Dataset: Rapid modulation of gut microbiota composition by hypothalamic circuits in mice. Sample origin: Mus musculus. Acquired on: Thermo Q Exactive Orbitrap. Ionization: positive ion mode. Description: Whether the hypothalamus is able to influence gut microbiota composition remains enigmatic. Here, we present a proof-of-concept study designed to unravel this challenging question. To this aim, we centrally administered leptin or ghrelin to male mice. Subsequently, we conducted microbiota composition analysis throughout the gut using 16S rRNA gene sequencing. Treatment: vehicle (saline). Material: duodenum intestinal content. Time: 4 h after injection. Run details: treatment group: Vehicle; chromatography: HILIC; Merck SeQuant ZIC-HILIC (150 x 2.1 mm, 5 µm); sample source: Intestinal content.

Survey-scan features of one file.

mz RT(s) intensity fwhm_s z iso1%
92.0368 148 4.6e4 52 - -
182.9851 148 3.4e4 26 - -
256.1289 151 8.3e5 13 - -
434.2378 151 5.0e5 13 1 23
482.3294 151 4.3e5 23 1 25
223.1690 151 3.3e5 23 - -
185.0919 151 2.7e5 17 - -
499.3559 151 1.9e5 13 - -
232.1289 151 1.8e5 10 - -
124.0871 151 5.6e4 82 - -
529.2939 155 1.5e6 17 1 29
484.3126 155 1.1e6 13 1 22
147.0764 155 1.1e6 13 - -
150.0582 155 6.1e5 13 - -
129.0658 155 5.2e5 13 - -
202.1073 155 5.1e5 23 1 10
420.2449 155 2.6e5 10 - -
431.2317 155 2.1e5 30 - -
540.3384 155 1.9e5 17 - -
431.2492 155 1.9e5 20 - -
284.1602 155 1.8e5 17 - -
301.1213 155 1.7e5 13 - -
235.1691 155 1.4e5 17 - -
626.3880 155 1.3e5 13 - -
251.1020 155 1.2e5 20 - -
327.1658 155 1.1e5 26 - -
375.1683 155 9.7e4 20 - -
303.1546 155 8.1e4 13 - -
387.2014 155 6.8e4 17 - -
573.3564 155 6.6e4 17 - -
770.5684 155 5.9e4 13 - -
245.1856 155 4.1e4 63 - -
599.3754 155 3.9e4 17 - -
371.2283 158 6.9e5 23 1 19
788.5430 158 5.3e5 20 1 41
769.4809 158 3.5e5 13 1 44
790.5575 158 2.7e5 20 1 53
276.1009 158 2.5e5 20 - -
512.3074 158 2.0e5 13 - -
226.1436 158 1.8e5 20 - -
118.0684 158 1.6e5 20 - -
742.5368 158 1.1e5 16 - -
318.1656 158 1.0e5 20 - -
512.2679 158 1.0e5 16 - -
472.2756 158 4.8e4 13 - -
262.1282 158 4.4e4 20 - -
130.0611 158 3.8e4 26 - -
189.0869 161 8.6e5 13 - -
534.3091 161 2.6e5 13 1 26
114.0549 161 2.0e5 16 - -
139.0501 161 1.7e5 13 - -
666.3843 161 1.7e5 16 - -
327.1005 161 1.5e5 26 - -
150.0773 161 1.3e5 16 - -
340.2593 161 1.1e5 13 - -
276.1261 161 1.1e5 13 - -
360.1759 161 9.3e4 13 - -
628.4041 161 8.5e4 13 - -
285.1805 161 7.7e4 16 - -
474.2552 161 6.9e4 26 - -
397.2429 161 6.1e4 16 - -
234.1333 161 4.5e4 20 - -
786.5265 161 4.5e4 13 - -
450.2334 161 4.5e4 53 - -
208.0967 161 3.7e4 26 - -
416.2134 165 1.7e6 16 1 20
130.1590 165 1.1e6 20 - -
433.2404 165 6.0e5 16 - -
152.0540 165 3.5e5 13 - -
132.0477 165 2.5e5 13 - -
513.2983 165 2.3e5 30 1 43
348.1834 165 2.1e5 16 - -
438.2692 165 2.1e5 13 - -
430.2948 165 1.6e5 10 - -
346.1965 165 1.2e5 16 - -
746.5682 165 1.0e5 20 1 44
532.2945 165 9.7e4 13 - -
383.2202 165 9.4e4 16 - -
366.1939 165 9.2e4 13 - -
529.3282 165 8.5e4 16 - -
488.2708 165 7.8e4 13 - -
171.0762 165 6.5e4 26 - -
502.2684 165 6.1e4 16 - -
367.1525 165 5.4e4 13 - -
71.0604 165 3.8e4 46 - -
294.2059 168 7.1e5 13 - -
331.2046 168 7.0e5 16 1 18
130.0498 168 5.5e5 20 - -
498.3242 168 5.4e5 13 1 29
447.2596 168 4.1e5 13 - -
300.1915 168 2.6e5 16 - -
696.4282 168 2.2e5 16 - -
526.2643 168 1.2e5 13 - -
243.1335 168 1.2e5 13 - -
171.1126 168 7.7e4 20 - -
245.0951 168 7.0e4 16 - -
335.2119 168 5.5e4 26 - -
219.1742 168 3.8e4 30 - -
229.1180 171 1.3e6 26 1 12
184.0603 171 9.4e5 20 1 7
